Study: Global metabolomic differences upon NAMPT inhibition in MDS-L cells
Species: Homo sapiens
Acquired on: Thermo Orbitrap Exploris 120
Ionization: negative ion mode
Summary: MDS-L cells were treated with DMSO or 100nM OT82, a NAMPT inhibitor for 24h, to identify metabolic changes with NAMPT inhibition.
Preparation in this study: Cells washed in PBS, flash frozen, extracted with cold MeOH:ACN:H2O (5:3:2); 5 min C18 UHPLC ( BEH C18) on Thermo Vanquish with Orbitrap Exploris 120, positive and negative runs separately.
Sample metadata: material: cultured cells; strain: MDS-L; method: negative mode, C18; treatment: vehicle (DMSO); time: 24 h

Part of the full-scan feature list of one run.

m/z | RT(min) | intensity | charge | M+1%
355.195 | 1.91 | 7.8e4 | - | -
323.107 | 1.91 | 6.4e4 | - | -
459.187 | 1.91 | 4.1e4 | - | -
373.187 | 1.92 | 1.8e5 | - | -
309.153 | 1.92 | 1.7e5 | - | -
373.150 | 1.92 | 1.6e5 | - | -
237.062 | 1.92 | 1.2e5 | - | -
347.171 | 1.92 | 1.2e5 | - | -
371.207 | 1.92 | 1.2e5 | - | -
333.135 | 1.92 | 1.1e5 | - | -
335.021 | 1.92 | 1.1e5 | - | -
223.046 | 1.92 | 8.4e4 | - | -
345.192 | 1.92 | 7.7e4 | - | -
277.184 | 1.92 | 7.6e4 | - | -
177.041 | 1.92 | 6.8e4 | - | -
309.134 | 1.92 | 6.8e4 | - | -
209.118 | 1.92 | 6.1e4 | - | -
325.202 | 1.92 | 5.8e4 | - | -
146.966 | 1.92 | 1.7e5 | - | -
239.092 | 1.92 | 1.4e5 | - | -
321.174 | 1.92 | 1.4e5 | - | -
92.928 | 1.92 | 1.4e5 | - | -
361.187 | 1.92 | 1.1e5 | - | -
305.033 | 1.92 | 7.9e4 | - | -
283.191 | 1.92 | 6.2e4 | - | -
162.104 | 1.92 | 5.3e4 | - | -
407.184 | 1.92 | 4.8e4 | - | -
270.207 | 1.92 | 4.6e4 | - | -
371.171 | 1.92 | 1.6e5 | - | -
119.947 | 1.92 | 1.3e5 | - | -
299.186 | 1.92 | 1.3e5 | - | -
208.105 | 1.92 | 8.3e4 | - | -
385.150 | 1.92 | 7.1e4 | - | -
369.155 | 1.92 | 6.6e4 | - | -
419.229 | 1.92 | 6.5e4 | - | -
99.008 | 1.92 | 4.9e4 | - | -
183.066 | 1.92 | 4.3e4 | - | -
323.169 | 1.93 | 1.6e5 | - | -
136.863 | 1.93 | 7.1e4 | - | -
174.887 | 1.93 | 6.2e4 | - | -
219.088 | 1.93 | 5.2e4 | - | -
405.177 | 1.93 | 4.9e4 | - | -
291.200 | 1.93 | 4.7e4 | - | -
487.219 | 1.93 | 4.5e4 | - | -
160.936 | 1.93 | 3.2e5 | - | -
555.273 | 1.93 | 2.4e5 | 1 | 30
601.323 | 1.93 | 2.1e5 | 1 | 26
273.075 | 1.93 | 1.2e5 | - | -
313.114 | 1.93 | 9.6e4 | - | -
295.086 | 1.93 | 9.0e4 | - | -
445.208 | 1.93 | 8.8e4 | - | -
399.166 | 1.93 | 8.7e4 | - | -
163.840 | 1.93 | 6.6e4 | - | -
475.255 | 1.93 | 5.3e4 | - | -
319.176 | 1.93 | 4.8e4 | - | -
369.127 | 1.94 | 2.8e5 | - | -
277.144 | 1.94 | 1.4e5 | - | -
253.093 | 1.94 | 1.3e5 | - | -
385.187 | 1.94 | 1.2e5 | - | -
238.098 | 1.94 | 7.7e4 | - | -
144.046 | 1.94 | 7.4e4 | - | -
183.013 | 1.94 | 6.7e4 | - | -
443.227 | 1.94 | 5.9e4 | - | -
360.065 | 1.94 | 4.9e4 | - | -
205.087 | 1.94 | 4.0e4 | - | -
138.020 | 1.94 | 1.9e5 | - | -
371.124 | 1.94 | 1.1e5 | - | -
396.146 | 1.94 | 9.4e4 | - | -
447.143 | 1.94 | 7.0e4 | - | -
165.837 | 1.94 | 6.6e4 | - | -
289.166 | 1.94 | 4.3e4 | - | -
171.048 | 1.94 | 4.0e4 | - | -
359.207 | 1.95 | 8.5e4 | - | -
337.018 | 1.95 | 5.5e4 | - | -
471.223 | 1.95 | 5.3e4 | - | -
173.082 | 1.95 | 5.3e4 | - | -
275.072 | 1.95 | 4.8e4 | - | -
357.210 | 1.95 | 4.7e4 | - | -
283.104 | 1.95 | 3.6e5 | - | -
168.030 | 1.95 | 2.6e5 | - | -
271.191 | 1.95 | 1.7e5 | - | -
457.208 | 1.95 | 7.4e4 | - | -
104.954 | 1.95 | 7.2e4 | - | -
366.218 | 1.95 | 7.2e4 | - | -
522.284 | 1.95 | 6.0e4 | - | -
403.216 | 1.95 | 3.8e4 | - | -
142.020 | 1.96 | 1.4e5 | - | -
169.087 | 1.96 | 1.4e5 | - | -
480.310 | 1.96 | 1.3e5 | - | -
323.150 | 1.96 | 6.1e4 | - | -
457.236 | 1.96 | 5.3e4 | - | -
373.242 | 1.96 | 5.2e4 | - | -
499.126 | 1.96 | 4.2e4 | - | -
337.184 | 1.96 | 1.2e5 | - | -
427.197 | 1.96 | 7.9e4 | - | -
281.139 | 1.96 | 7.7e4 | - | -
413.182 | 1.96 | 6.9e4 | - | -
336.130 | 1.96 | 4.8e4 | - | -
135.044 | 1.96 | 4.7e4 | - | -
191.056 | 1.96 | 4.1e4 | - | -
393.172 | 1.97 | 3.7e5 | 1 | 23
339.145 | 1.97 | 3.0e5 | 1 | 18
383.143 | 1.97 | 2.3e5 | - | -
459.224 | 1.97 | 9.1e4 | - | -
497.129 | 1.97 | 9.1e4 | - | -
461.159 | 1.97 | 7.3e4 | - | -
209.103 | 1.97 | 6.1e4 | - | -
253.075 | 1.97 | 5.9e4 | - | -
295.155 | 1.97 | 5.0e4 | - | -
391.234 | 1.97 | 4.9e4 | - | -
441.253 | 1.97 | 3.3e5 | 1 | 19
150.002 | 1.97 | 1.5e5 | - | -
399.203 | 1.97 | 8.4e4 | - | -
277.181 | 1.97 | 8.1e4 | - | -
435.242 | 1.97 | 5.6e4 | - | -
376.125 | 1.97 | 5.4e4 | - | -
485.279 | 1.97 | 2.0e5 | - | -
323.190 | 1.97 | 1.7e5 | - | -
415.197 | 1.97 | 1.4e5 | - | -
509.288 | 1.97 | 8.3e4 | - | -
169.834 | 1.97 | 7.5e4 | - | -
503.162 | 1.97 | 4.7e4 | - | -
225.111 | 1.98 | 3.1e5 | - | -
305.215 | 1.98 | 2.6e5 | - | -
366.221 | 1.98 | 2.0e5 | - | -
473.403 | 1.98 | 1.7e5 | 1 | 34
463.291 | 1.98 | 1.1e5 | - | -
529.305 | 1.98 | 1.1e5 | - | -
311.150 | 1.98 | 1.1e5 | - | -
473.239 | 1.98 | 7.5e4 | - | -
449.312 | 1.98 | 6.3e4 | - | -
413.218 | 1.98 | 6.1e4 | - | -
403.234 | 1.98 | 5.4e4 | - | -
349.073 | 1.98 | 5.2e4 | - | -
299.114 | 1.98 | 4.6e4 | - | -
136.863 | 1.98 | 1.1e5 | - | -
355.176 | 1.98 | 9.7e4 | - | -
155.108 | 1.98 | 8.0e4 | - | -
407.187 | 1.99 | 2.0e5 | - | -
397.158 | 1.99 | 1.3e5 | - | -
389.237 | 1.99 | 1.0e5 | - | -
593.372 | 1.99 | 5.3e4 | - | -
311.186 | 1.99 | 4.4e4 | - | -
475.255 | 1.99 | 3.7e4 | - | -
599.320 | 1.99 | 3.7e5 | 1 | 32
653.302 | 1.99 | 1.5e5 | - | -
580.362 | 1.99 | 7.5e4 | - | -
369.192 | 1.99 | 6.9e4 | - | -
221.155 | 1.99 | 6.6e4 | - | -
319.176 | 1.99 | 4.0e4 | - | -
371.084 | 2.00 | 6.1e4 | - | -
308.198 | 2.00 | 5.5e4 | - | -
806.498 | 2.00 | 5.2e4 | - | -
181.087 | 2.00 | 4.9e4 | - | -
409.236 | 2.00 | 4.7e4 | - | -
301.202 | 2.00 | 4.7e4 | - | -
117.020 | 2.00 | 3.7e4 | - | -
236.105 | 2.00 | 1.2e5 | - | -
371.226 | 2.00 | 1.1e5 | - | -
329.153 | 2.00 | 1.0e5 | - | -
452.278 | 2.00 | 7.0e4 | - | -
747.566 | 2.00 | 5.4e4 | - | -
185.155 | 2.00 | 4.5e4 | - | -
99.009 | 2.00 | 4.3e4 | - | -
223.798 | 2.01 | 2.5e5 | - | -
225.796 | 2.01 | 1.5e5 | - | -
152.035 | 2.01 | 1.4e5 | - | -
136.863 | 2.01 | 1.2e5 | - | -
415.234 | 2.01 | 9.4e4 | - | -
128.035 | 2.01 | 7.7e4 | - | -
167.837 | 2.01 | 7.6e4 | - | -
118.016 | 2.01 | 6.7e4 | - | -
669.297 | 2.01 | 5.9e4 | - | -
135.045 | 2.01 | 5.0e4 | - | -
303.145 | 2.01 | 4.9e4 | - | -
128.960 | 2.01 | 4.7e4 | - | -
132.900 | 2.01 | 4.3e4 | - | -
165.056 | 2.01 | 2.6e5 | - | -
315.064 | 2.01 | 6.4e4 | - | -
769.535 | 2.01 | 5.9e4 | - | -
485.239 | 2.01 | 5.2e4 | - | -
481.246 | 2.01 | 4.8e4 | - | -
789.612 | 2.01 | 3.9e4 | - | -
157.123 | 2.01 | 3.3e5 | - | -
826.561 | 2.01 | 2.6e5 | - | -
760.513 | 2.01 | 2.2e5 | - | -
353.215 | 2.01 | 2.0e5 | - | -
820.598 | 2.01 | 1.5e5 | - | -
524.299 | 2.01 | 1.3e5 | - | -
291.160 | 2.01 | 8.8e4 | - | -
806.583 | 2.01 | 6.7e4 | - | -
86.025 | 2.01 | 4.2e4 | - | -
425.258 | 2.02 | 2.7e5 | - | -
321.211 | 2.02 | 2.4e5 | - | -
212.835 | 2.02 | 1.4e5 | - | -
833.517 | 2.02 | 1.1e5 | - | -
175.076 | 2.02 | 9.4e4 | - | -
251.060 | 2.02 | 9.0e4 | - | -
180.957 | 2.02 | 8.5e4 | - | -
390.141 | 2.02 | 5.9e4 | - | -
463.265 | 2.02 | 1.8e5 | 2 | 59
351.221 | 2.02 | 1.5e5 | - | -
457.245 | 2.02 | 1.0e5 | - | -
343.212 | 2.02 | 9.1e4 | - | -
305.082 | 2.02 | 8.1e4 | - | -
845.611 | 2.02 | 7.0e4 | - | -
122.025 | 2.02 | 6.8e4 | - | -
129.092 | 2.02 | 5.5e4 | - | -
804.612 | 2.02 | 5.3e4 | - | -
313.202 | 2.02 | 4.2e4 | - | -
163.076 | 2.03 | 3.4e5 | - | -
147.947 | 2.03 | 2.6e5 | - | -
450.359 | 2.03 | 3.9e5 | - | -
436.343 | 2.03 | 2.0e5 | 1 | 32
734.498 | 2.03 | 9.0e4 | - | -
89.941 | 2.03 | 8.3e4 | - | -
191.071 | 2.03 | 7.1e4 | - | -
223.028 | 2.03 | 6.6e4 | - | -
404.156 | 2.03 | 5.4e4 | - | -
156.912 | 2.03 | 5.0e4 | - | -
357.210 | 2.03 | 5.0e4 | - | -
405.213 | 2.03 | 4.6e4 | - | -
239.093 | 2.03 | 4.5e4 | - | -
129.019 | 2.03 | 4.4e4 | - | -
208.062 | 2.04 | 2.8e5 | - | -
812.542 | 2.04 | 1.7e5 | 1 | 42
214.833 | 2.04 | 1.4e5 | - | -
177.056 | 2.04 | 1.1e5 | - | -
171.139 | 2.04 | 6.2e4 | - | -
461.250 | 2.04 | 6.0e4 | - | -
470.286 | 2.04 | 5.6e4 | - | -
345.228 | 2.04 | 4.7e4 | - | -
770.530 | 2.04 | 4.7e4 | - | -
142.975 | 2.04 | 4.6e4 | - | -
114.020 | 2.04 | 3.4e4 | - | -
221.800 | 2.04 | 2.4e5 | - | -
802.560 | 2.04 | 2.1e5 | 1 | 54
149.945 | 2.04 | 1.3e5 | - | -
838.559 | 2.04 | 1.3e5 | - | -
297.047 | 2.04 | 1.2e5 | - | -
866.592 | 2.04 | 1.1e5 | - | -
422.149 | 2.04 | 6.7e4 | - | -
418.172 | 2.04 | 6.7e4 | - | -
247.843 | 2.04 | 6.2e4 | - | -
116.934 | 2.04 | 6.0e4 | - | -
171.066 | 2.04 | 5.8e4 | - | -
403.270 | 2.04 | 5.3e4 | - | -
171.048 | 2.04 | 5.2e4 | - | -
411.203 | 2.04 | 4.9e4 | - | -
236.879 | 2.04 | 4.6e4 | - | -
383.208 | 2.04 | 4.5e4 | - | -
422.266 | 2.04 | 4.1e4 | - | -
482.255 | 2.05 | 1.9e5 | 2 | 63
808.512 | 2.05 | 1.3e5 | 1 | 56
293.180 | 2.05 | 8.5e4 | - | -
761.581 | 2.05 | 7.0e4 | - | -
439.273 | 2.05 | 7.0e4 | - | -
245.845 | 2.05 | 6.8e4 | - | -
183.103 | 2.05 | 5.6e4 | - | -
418.271 | 2.05 | 5.1e4 | - | -
329.233 | 2.05 | 2.3e5 | 1 | 25
827.564 | 2.05 | 1.4e5 | - | -
219.103 | 2.05 | 5.2e4 | - | -
105.955 | 2.05 | 5.1e4 | - | -
229.181 | 2.06 | 3.6e5 | 1 | 19
329.197 | 2.06 | 7.4e4 | - | -
271.155 | 2.06 | 7.0e4 | - | -
273.171 | 2.06 | 6.3e4 | - | -
441.263 | 2.06 | 5.4e4 | - | -
215.051 | 2.06 | 1.8e5 | - | -
478.294 | 2.06 | 1.4e5 | - | -
883.534 | 2.06 | 6.2e4 | - | -
573.365 | 2.06 | 5.7e4 | - | -
807.502 | 2.06 | 5.6e4 | - | -
758.498 | 2.06 | 4.9e4 | - | -
325.202 | 2.06 | 4.7e4 | - | -
427.234 | 2.06 | 4.5e4 | - | -
805.580 | 2.06 | 2.2e5 | - | -
828.574 | 2.06 | 9.5e4 | - | -
103.957 | 2.06 | 9.4e4 | - | -
832.512 | 2.06 | 9.1e4 | - | -
347.094 | 2.06 | 8.4e4 | - | -
854.591 | 2.06 | 7.1e4 | - | -
738.508 | 2.06 | 7.0e4 | - | -
422.151 | 2.06 | 6.4e4 | - | -
97.066 | 2.06 | 6.1e4 | - | -
101.061 | 2.06 | 4.5e4 | - | -
343.177 | 2.06 | 4.5e4 | - | -
166.051 | 2.07 | 2.0e5 | - | -
842.590 | 2.07 | 1.4e5 | 1 | 57
780.567 | 2.07 | 8.7e4 | - | -
764.523 | 2.07 | 8.3e4 | - | -
205.087 | 2.07 | 8.1e4 | - | -
349.242 | 2.07 | 6.8e4 | - | -
281.176 | 2.07 | 6.4e4 | - | -
806.498 | 2.07 | 6.2e4 | - | -
297.244 | 2.07 | 5.6e4 | - | -
503.108 | 2.07 | 5.5e4 | - | -
201.906 | 2.07 | 4.3e4 | - | -
293.175 | 2.07 | 3.6e5 | 1 | 21
462.257 | 2.07 | 3.2e5 | - | -
817.579 | 2.07 | 2.2e5 | - | -
271.192 | 2.07 | 1.8e5 | - | -
189.092 | 2.07 | 1.6e5 | - | -
451.362 | 2.07 | 1.2e5 | - | -
844.607 | 2.07 | 1.2e5 | - | -
179.071 | 2.07 | 7.8e4 | - | -
867.595 | 2.07 | 7.3e4 | - | -
804.612 | 2.07 | 5.9e4 | - | -
128.960 | 2.07 | 4.9e4 | - | -
305.176 | 2.08 | 3.2e5 | 1 | 19
834.529 | 2.08 | 2.6e5 | - | -
193.087 | 2.08 | 2.3e5 | - | -
868.607 | 2.08 | 1.4e5 | 1 | 69
332.174 | 2.08 | 1.3e5 | - | -
237.150 | 2.08 | 9.6e4 | - | -
325.166 | 2.08 | 9.2e4 | - | -
483.260 | 2.08 | 7.8e4 | - | -
155.108 | 2.08 | 7.5e4 | - | -
365.088 | 2.08 | 6.6e4 | - | -
863.564 | 2.08 | 6.2e4 | - | -
839.562 | 2.08 | 5.6e4 | - | -
301.202 | 2.08 | 5.5e4 | - | -
165.092 | 2.08 | 5.4e4 | - | -
401.302 | 2.08 | 3.3e5 | 1 | 19
387.286 | 2.08 | 1.2e5 | - | -
767.542 | 2.08 | 1.0e5 | - | -
871.691 | 2.08 | 7.5e4 | - | -
824.545 | 2.08 | 7.4e4 | 1 | 61
531.248 | 2.08 | 4.6e4 | - | -
793.559 | 2.08 | 4.2e4 | - | -
173.118 | 2.08 | 3.9e4 | - | -
768.531 | 2.09 | 1.5e5 | - | -
287.223 | 2.09 | 1.3e5 | - | -
177.092 | 2.09 | 1.2e5 | - | -
585.328 | 2.09 | 8.7e4 | - | -
337.239 | 2.09 | 7.0e4 | - | -
758.417 | 2.09 | 6.5e4 | - | -
856.978 | 2.09 | 5.4e4 | - | -
315.218 | 2.09 | 4.6e4 | - | -
225.150 | 2.09 | 4.3e4 | - | -
461.239 | 2.09 | 4.3e4 | - | -
826.597 | 2.09 | 4.2e4 | - | -
462.759 | 2.09 | 1.5e5 | - | -
479.394 | 2.09 | 1.3e5 | - | -
445.186 | 2.09 | 8.3e4 | - | -
545.263 | 2.09 | 6.6e4 | - | -
339.181 | 2.09 | 6.5e4 | - | -
185.155 | 2.09 | 6.1e4 | - | -
397.226 | 2.09 | 5.7e4 | - | -
229.108 | 2.09 | 5.7e4 | - | -
395.131 | 2.09 | 5.6e4 | - | -
399.239 | 2.09 | 5.1e4 | - | -
864.572 | 2.09 | 4.7e4 | - | -
448.167 | 2.10 | 8.3e4 | - | -
357.228 | 2.10 | 8.2e4 | - | -
732.482 | 2.10 | 7.2e4 | - | -
641.091 | 2.10 | 7.0e4 | - | -
197.118 | 2.10 | 6.3e4 | - | -
329.161 | 2.10 | 6.0e4 | - | -
285.065 | 2.10 | 5.3e4 | - | -
492.346 | 2.10 | 5.3e4 | - | -
229.145 | 2.10 | 2.9e5 | - | -
841.579 | 2.10 | 2.6e5 | - | -
782.497 | 2.10 | 9.3e4 | - | -
845.610 | 2.10 | 7.9e4 | - | -
99.009 | 2.10 | 7.9e4 | - | -
269.140 | 2.10 | 7.6e4 | - | -
852.576 | 2.10 | 7.5e4 | - | -
346.177 | 2.10 | 7.1e4 | - | -
124.040 | 2.10 | 7.1e4 | - | -
764.545 | 2.10 | 6.6e4 | - | -
841.973 | 2.10 | 6.5e4 | - | -
373.223 | 2.10 | 6.3e4 | - | -
213.077 | 2.10 | 5.8e4 | - | -
834.978 | 2.10 | 5.8e4 | - | -
790.560 | 2.10 | 5.2e4 | - | -
241.145 | 2.10 | 4.4e4 | - | -
317.124 | 2.10 | 4.4e4 | - | -
283.192 | 2.10 | 2.4e5 | - | -
212.075 | 2.10 | 1.2e5 | - | -
864.488 | 2.10 | 1.0e5 | 2 | 61
534.355 | 2.10 | 5.7e4 | - | -
387.275 | 2.10 | 5.6e4 | - | -
910.554 | 2.10 | 5.0e4 | - | -
405.286 | 2.10 | 5.0e4 | - | -
889.573 | 2.10 | 4.5e4 | - | -
593.873 | 2.10 | 4.1e4 | - | -
191.108 | 2.11 | 3.1e5 | - | -
377.201 | 2.11 | 1.1e5 | - | -
761.517 | 2.11 | 1.1e5 | - | -
180.067 | 2.11 | 7.9e4 | - | -
315.254 | 2.11 | 6.3e4 | - | -
395.240 | 2.11 | 6.2e4 | - | -
298.156 | 2.11 | 5.3e4 | - | -
478.390 | 2.11 | 3.8e5 | - | -
263.060 | 2.11 | 3.5e5 | - | -
311.117 | 2.11 | 1.7e5 | - | -
412.170 | 2.11 | 1.6e5 | - | -
430.182 | 2.11 | 9.5e4 | - | -
